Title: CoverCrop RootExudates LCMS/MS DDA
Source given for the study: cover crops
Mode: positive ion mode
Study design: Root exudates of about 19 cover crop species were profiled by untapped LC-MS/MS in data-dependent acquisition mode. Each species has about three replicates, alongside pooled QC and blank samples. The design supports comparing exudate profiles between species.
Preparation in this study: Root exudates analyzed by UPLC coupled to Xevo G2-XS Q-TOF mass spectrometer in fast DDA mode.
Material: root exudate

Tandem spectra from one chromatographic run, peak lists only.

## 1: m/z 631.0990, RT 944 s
589.5549 [1.00]
242.9466 [0.67]
589.5746 [0.64]
289.0592 [0.53]
427.1126 [0.44]
599.2672 [0.44]
547.1216 [0.42]

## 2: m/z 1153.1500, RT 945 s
587.5576 [1.00]
588.5555 [0.54]
589.5678 [0.20]
589.5474 [0.08]
587.6002 [0.05]
491.4532 [0.05]
1000.8629 [0.05]
790.8183 [0.04]

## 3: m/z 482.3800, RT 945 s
441.2981 [1.00]
442.3023 [0.33]
300.0206 [0.18]
89.0615 [0.15]
89.0662 [0.14]
195.1203 [0.11]
133.0877 [0.08]
441.2718 [0.07]
144.9827 [0.06]
171.0097 [0.06]
325.1129 [0.06]
442.2854 [0.06]
441.3881 [0.06]
133.0814 [0.05]
409.1515 [0.05]

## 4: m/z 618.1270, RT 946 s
123.9486 [1.00]
337.2497 [1.00]
335.2589 [0.70]
406.9666 [0.70]
283.2706 [0.57]
418.4029 [0.54]
611.0740 [0.51]
222.1019 [0.49]
225.0857 [0.49]

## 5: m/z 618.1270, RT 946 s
514.9325 [1.00]
536.9779 [0.98]
269.2494 [0.75]
360.0606 [0.75]
242.2336 [0.73]
424.0966 [0.70]
479.9777 [0.70]
226.1056 [0.55]
493.2109 [0.53]
602.7438 [0.53]
272.9920 [0.50]
371.1762 [0.50]
241.2160 [0.45]
334.0406 [0.45]

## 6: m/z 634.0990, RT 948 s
441.1438 [1.00]
345.2424 [0.86]
466.4110 [0.86]
607.3637 [0.79]
397.0923 [0.68]
438.2741 [0.64]
606.3107 [0.64]

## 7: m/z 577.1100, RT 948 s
221.0837 [1.00]
221.0941 [0.38]
355.0695 [0.38]
281.0497 [0.35]
355.0829 [0.27]
356.0740 [0.22]
282.0453 [0.17]
222.0916 [0.16]
147.0652 [0.15]
397.9479 [0.14]
267.0046 [0.13]
283.0584 [0.12]
282.0715 [0.11]
401.9884 [0.11]
268.0021 [0.10]
339.0420 [0.10]
165.1687 [0.10]
326.9724 [0.09]
295.0901 [0.07]
222.0829 [0.07]
400.9782 [0.06]
282.0614 [0.06]

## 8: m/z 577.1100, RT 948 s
355.0714 [1.00]
281.0530 [0.25]
221.0887 [0.25]
400.9829 [0.24]
221.0803 [0.22]
147.0649 [0.21]
401.0031 [0.19]
281.0643 [0.16]
356.0743 [0.16]
147.0712 [0.14]
266.9912 [0.08]
402.0030 [0.07]
267.0060 [0.06]
73.0510 [0.05]
264.1315 [0.05]
222.0786 [0.05]
302.9120 [0.05]
148.0648 [0.05]
283.0416 [0.05]
298.9413 [0.05]
415.0399 [0.05]
417.0296 [0.05]

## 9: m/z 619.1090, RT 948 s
325.0435 [1.00]
245.1067 [0.77]
566.5828 [0.65]
301.0291 [0.52]
243.1195 [0.50]
406.9892 [0.50]
450.1432 [0.50]
608.6664 [0.50]
617.2421 [0.50]
361.0675 [0.48]
211.0920 [0.45]

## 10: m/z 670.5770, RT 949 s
670.5843 [1.00]
540.1181 [0.08]
205.1079 [0.07]
500.2718 [0.07]
611.3297 [0.07]
233.1524 [0.05]
199.0089 [0.04]
325.0177 [0.04]
598.3770 [0.04]
629.0324 [0.03]

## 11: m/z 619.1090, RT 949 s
552.3202 [1.00]
356.0706 [0.79]
287.1006 [0.73]
331.9615 [0.67]
255.2422 [0.64]
283.2612 [0.58]
313.9100 [0.58]
133.0838 [0.55]

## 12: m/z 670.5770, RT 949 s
357.1503 [1.00]
245.1081 [0.86]
331.1098 [0.83]
514.9149 [0.69]
407.1618 [0.62]
569.9609 [0.62]

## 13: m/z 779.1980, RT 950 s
235.1781 [1.00]
735.6914 [0.54]
582.8962 [0.52]
697.0080 [0.48]
705.5467 [0.46]
670.9274 [0.43]
356.0606 [0.39]
530.1555 [0.39]

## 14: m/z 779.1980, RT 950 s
779.2047 [1.00]
393.1220 [0.16]
611.4096 [0.15]
432.0610 [0.12]
704.5611 [0.11]
80.9558 [0.08]
477.2831 [0.08]
388.9832 [0.07]
654.9510 [0.07]
764.1252 [0.07]
481.1678 [0.05]
548.9020 [0.05]
405.3199 [0.05]
676.8578 [0.05]
762.6804 [0.05]
772.5211 [0.05]

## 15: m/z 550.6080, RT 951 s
324.2455 [1.00]
361.0163 [1.00]
245.0718 [0.87]
366.1846 [0.83]
244.9108 [0.77]
210.1507 [0.70]
283.1728 [0.60]

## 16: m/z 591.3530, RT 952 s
591.3605 [1.00]
342.0152 [0.17]
318.9004 [0.16]
422.9567 [0.13]
390.2682 [0.12]
423.7490 [0.12]
192.9446 [0.11]
217.0770 [0.11]
355.2890 [0.11]
423.0739 [0.11]
435.3832 [0.11]
461.3308 [0.11]

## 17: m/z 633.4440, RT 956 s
607.3749 [1.00]
203.0702 [0.66]
420.2965 [0.61]
449.0733 [0.61]
371.2213 [0.59]
438.2979 [0.56]
429.8284 [0.51]
605.3610 [0.49]

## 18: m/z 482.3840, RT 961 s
441.2934 [1.00]
441.3163 [0.53]
442.3013 [0.35]
442.3188 [0.11]
284.1842 [0.10]
239.1486 [0.09]
315.1643 [0.08]
204.0660 [0.07]
258.9521 [0.06]
415.2986 [0.06]
177.1026 [0.06]
196.1302 [0.06]
442.0700 [0.06]
133.0791 [0.06]
283.1866 [0.06]
320.1626 [0.06]
370.1604 [0.06]

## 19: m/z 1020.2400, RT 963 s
759.0224 [1.00]
684.8934 [0.80]
444.2834 [0.73]
258.9647 [0.70]
698.8885 [0.70]
472.3304 [0.63]

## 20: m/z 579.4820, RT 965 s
64.9822 [1.00]
316.9199 [0.89]
533.3773 [0.81]
358.0180 [0.78]

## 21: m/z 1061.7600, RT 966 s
1061.7458 [1.00]
1061.7742 [0.45]
823.1189 [0.11]
720.6309 [0.11]
1004.2377 [0.11]
993.8896 [0.08]
977.8517 [0.07]
688.2010 [0.06]
806.8473 [0.06]
482.1023 [0.05]
682.5616 [0.05]

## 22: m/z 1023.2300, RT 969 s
448.9892 [1.00]
651.4802 [1.00]
429.8267 [0.73]
695.0116 [0.69]

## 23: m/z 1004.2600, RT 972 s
772.6660 [1.00]
437.4252 [0.65]
318.0775 [0.60]
621.0639 [0.49]
674.5100 [0.47]
884.7029 [0.47]
521.5069 [0.42]
591.4097 [0.42]

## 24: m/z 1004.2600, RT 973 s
107.9633 [1.00]
243.1070 [0.84]
709.7441 [0.66]
356.0603 [0.56]
603.0898 [0.56]

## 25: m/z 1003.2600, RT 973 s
1003.2620 [1.00]
167.9293 [0.07]
918.1935 [0.07]
176.1172 [0.05]
708.4258 [0.04]
662.1544 [0.04]
786.5421 [0.04]
373.1076 [0.04]
446.1298 [0.04]
999.8385 [0.04]

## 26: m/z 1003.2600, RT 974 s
1003.2596 [1.00]
900.9401 [0.20]
799.7219 [0.13]
969.5806 [0.12]
926.7813 [0.11]
273.9723 [0.10]
701.9888 [0.10]
965.5408 [0.10]
224.0899 [0.10]
429.0746 [0.10]
450.0837 [0.10]
524.1387 [0.10]
674.5485 [0.10]
560.1091 [0.09]
785.0682 [0.09]
357.0674 [0.09]
746.9294 [0.09]
935.1382 [0.09]

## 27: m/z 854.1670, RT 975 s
854.1631 [1.00]
672.9834 [0.72]
826.5502 [0.49]
753.0423 [0.42]
527.0670 [0.38]
673.0379 [0.38]
769.5356 [0.36]

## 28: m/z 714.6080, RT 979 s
632.9725 [1.00]
657.4155 [0.73]
702.2836 [0.67]
432.1303 [0.60]
525.4328 [0.60]

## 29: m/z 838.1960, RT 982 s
838.1930 [1.00]
764.0894 [0.14]
529.2411 [0.12]
217.0829 [0.08]
525.3450 [0.08]
293.1890 [0.08]
373.1955 [0.07]
750.0165 [0.07]
771.3284 [0.07]
822.9688 [0.07]
147.9641 [0.07]
754.6068 [0.07]
374.0938 [0.06]
583.1197 [0.06]

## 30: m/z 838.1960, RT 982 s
838.1959 [1.00]
225.0915 [0.11]
357.0704 [0.06]
578.1091 [0.05]
793.7546 [0.04]
135.9964 [0.04]
148.0705 [0.04]
355.0750 [0.04]
358.0658 [0.03]
756.9197 [0.03]
263.0909 [0.03]
271.9980 [0.03]
583.8874 [0.03]
371.1270 [0.03]
583.0914 [0.03]
756.9758 [0.03]
771.4032 [0.03]
251.0968 [0.03]
343.0096 [0.03]

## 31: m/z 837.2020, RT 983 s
837.2091 [1.00]
551.8867 [0.10]
754.9824 [0.09]
283.0406 [0.07]
793.2565 [0.04]
281.0610 [0.04]
159.0421 [0.04]
357.0547 [0.04]
311.3387 [0.04]
581.1258 [0.04]
235.0539 [0.03]
419.0307 [0.03]
355.0643 [0.03]
508.1104 [0.03]
835.2117 [0.03]
580.1131 [0.03]
357.0656 [0.03]

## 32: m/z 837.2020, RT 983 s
837.2053 [1.00]
356.0639 [0.06]
355.0840 [0.06]
283.0522 [0.05]
434.0741 [0.05]
224.0947 [0.04]
764.5604 [0.04]
279.0865 [0.04]
209.0141 [0.03]
147.0632 [0.03]
298.0863 [0.03]
360.0518 [0.03]
440.1331 [0.03]
357.0681 [0.03]
253.1110 [0.03]
359.0638 [0.03]
374.1096 [0.03]
222.0894 [0.03]

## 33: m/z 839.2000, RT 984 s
839.2090 [1.00]
376.1147 [0.21]
692.9446 [0.08]
359.0592 [0.06]
702.9155 [0.06]
296.9789 [0.05]
360.0804 [0.05]
709.1191 [0.05]
341.9494 [0.05]
357.1422 [0.05]
472.9664 [0.05]

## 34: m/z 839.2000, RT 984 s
704.6418 [1.00]
778.9074 [0.69]
823.8278 [0.69]
442.2547 [0.66]
343.2288 [0.63]
734.9783 [0.63]
380.1967 [0.57]
695.5159 [0.57]
374.1057 [0.54]
59.0503 [0.51]
486.1144 [0.51]

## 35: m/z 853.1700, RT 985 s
853.1608 [1.00]
373.0104 [0.23]
671.8690 [0.19]
813.5322 [0.18]
724.7163 [0.16]
156.9444 [0.15]
347.3303 [0.14]

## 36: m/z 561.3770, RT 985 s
561.3790 [1.00]
405.0603 [0.45]
391.7668 [0.27]
287.1194 [0.26]
257.1206 [0.22]
521.4421 [0.22]
325.0005 [0.21]

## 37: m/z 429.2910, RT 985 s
247.2733 [1.00]
329.0906 [0.84]
90.9811 [0.74]
421.2652 [0.53]
327.1620 [0.50]
123.9375 [0.47]
225.1202 [0.47]
259.0950 [0.47]
261.1277 [0.47]

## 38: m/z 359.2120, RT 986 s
319.0634 [1.00]
90.9821 [0.89]
204.0686 [0.80]
107.9659 [0.75]
169.0947 [0.48]
237.1146 [0.45]
319.0425 [0.45]
195.0799 [0.43]
145.0285 [0.41]
151.0374 [0.41]

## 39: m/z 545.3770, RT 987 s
545.3809 [1.00]
324.9129 [0.14]
472.2873 [0.14]
303.1576 [0.14]
430.9007 [0.12]
359.3316 [0.11]

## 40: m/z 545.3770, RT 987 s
207.9838 [1.00]
201.0397 [0.37]
382.6972 [0.32]
204.0733 [0.28]
226.9567 [0.25]
221.1127 [0.24]
311.2344 [0.24]
351.2100 [0.24]
464.1914 [0.24]
497.3205 [0.24]

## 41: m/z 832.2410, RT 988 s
355.0715 [1.00]
221.0846 [0.29]
356.0755 [0.26]
281.0474 [0.17]
429.0947 [0.14]
832.2342 [0.10]
430.0921 [0.08]
341.0132 [0.08]
578.1464 [0.07]
342.0156 [0.06]
282.0507 [0.06]
430.1055 [0.05]
281.0646 [0.05]
548.9697 [0.05]
638.1181 [0.05]
346.3818 [0.05]
295.1048 [0.05]
588.1790 [0.04]
503.1382 [0.03]

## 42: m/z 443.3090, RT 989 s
228.1398 [1.00]
259.1232 [0.95]
276.1066 [0.95]
218.0939 [0.90]
364.0668 [0.90]
249.1091 [0.86]

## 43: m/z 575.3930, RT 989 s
373.1700 [1.00]
251.1058 [0.74]
347.1413 [0.60]
175.9562 [0.59]
243.9446 [0.50]
549.2791 [0.48]
287.1205 [0.45]
395.1377 [0.45]
472.7352 [0.45]
218.9274 [0.43]
246.0833 [0.43]
355.0494 [0.43]
357.2162 [0.43]
533.2615 [0.43]
286.9644 [0.36]
542.2552 [0.36]
432.0753 [0.34]
195.1228 [0.33]

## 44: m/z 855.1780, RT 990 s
447.8973 [1.00]
583.9085 [0.65]
665.5184 [0.45]
353.0323 [0.40]
536.9725 [0.40]
583.9688 [0.40]
652.0705 [0.40]
243.9510 [0.32]
655.0345 [0.32]
767.2730 [0.32]
730.8791 [0.30]
740.8581 [0.30]

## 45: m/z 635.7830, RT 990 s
635.7914 [1.00]
226.9560 [0.28]
351.2370 [0.18]
311.9397 [0.14]
200.9877 [0.12]
608.3881 [0.11]
551.3595 [0.09]
158.9652 [0.08]
464.2734 [0.08]
278.8824 [0.07]
436.9772 [0.07]
315.1939 [0.06]
447.9229 [0.06]
609.3580 [0.06]
609.3851 [0.06]
189.0481 [0.05]
295.9469 [0.05]
370.0945 [0.05]
433.1516 [0.05]

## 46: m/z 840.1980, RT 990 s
840.2087 [1.00]
771.8987 [0.09]
817.5405 [0.09]
634.9011 [0.09]
436.2624 [0.08]
231.1008 [0.08]
568.9841 [0.07]
583.8957 [0.07]
218.9236 [0.06]
482.9342 [0.06]
748.9032 [0.05]
715.0121 [0.05]
447.9207 [0.05]
635.8613 [0.05]
642.8212 [0.05]

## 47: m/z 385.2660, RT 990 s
217.1015 [1.00]
210.9718 [0.69]
179.0749 [0.43]
273.1331 [0.41]
173.0068 [0.37]

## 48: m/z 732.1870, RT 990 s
715.2674 [1.00]
530.0623 [0.85]
256.9655 [0.67]
443.9631 [0.67]
483.0099 [0.67]
529.0283 [0.67]
641.4938 [0.67]
690.9684 [0.67]

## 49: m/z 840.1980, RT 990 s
840.1948 [1.00]
618.8996 [0.08]
710.7249 [0.06]
681.1548 [0.06]
730.4591 [0.05]
636.9077 [0.05]
137.0557 [0.04]
364.9303 [0.03]
482.9193 [0.03]

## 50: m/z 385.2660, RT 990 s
385.2643 [1.00]
159.0870 [0.54]
203.0333 [0.52]
160.9973 [0.46]
215.1444 [0.42]
286.9542 [0.38]
318.1108 [0.38]

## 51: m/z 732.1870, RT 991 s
732.1943 [1.00]
715.7303 [0.50]
651.0098 [0.38]
420.8926 [0.37]
691.5389 [0.32]
485.0436 [0.27]
324.9244 [0.22]
577.1765 [0.22]

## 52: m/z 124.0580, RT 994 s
83.0596 [1.00]
107.0635 [0.58]
83.0677 [0.24]
108.0645 [0.16]
84.0634 [0.12]
67.0397 [0.08]
80.0484 [0.06]
66.0337 [0.06]
121.8403 [0.06]

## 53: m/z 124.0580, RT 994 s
83.0615 [1.00]
107.0638 [0.17]

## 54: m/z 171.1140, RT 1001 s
89.9405 [1.00]
71.9284 [0.36]
72.9350 [0.12]
71.9325 [0.12]
88.9828 [0.11]
112.9564 [0.10]
72.9434 [0.10]
88.9760 [0.06]
84.0462 [0.06]
112.0126 [0.05]
88.9568 [0.04]
68.0073 [0.04]
71.9520 [0.03]

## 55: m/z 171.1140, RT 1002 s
89.9447 [1.00]
71.9289 [0.96]
72.9379 [0.76]
112.9560 [0.74]
88.9834 [0.72]
89.9384 [0.68]
71.9342 [0.25]
88.9769 [0.11]
60.9940 [0.10]
78.9986 [0.08]
86.0161 [0.07]
69.9352 [0.06]
115.0551 [0.06]
60.9840 [0.06]

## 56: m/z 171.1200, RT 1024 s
89.9430 [1.00]
112.9592 [0.55]
71.9330 [0.43]
72.9384 [0.35]
71.9276 [0.26]
89.9371 [0.26]
89.9155 [0.12]
66.9398 [0.08]
111.9430 [0.07]
71.9219 [0.06]
68.0210 [0.06]
135.9915 [0.05]
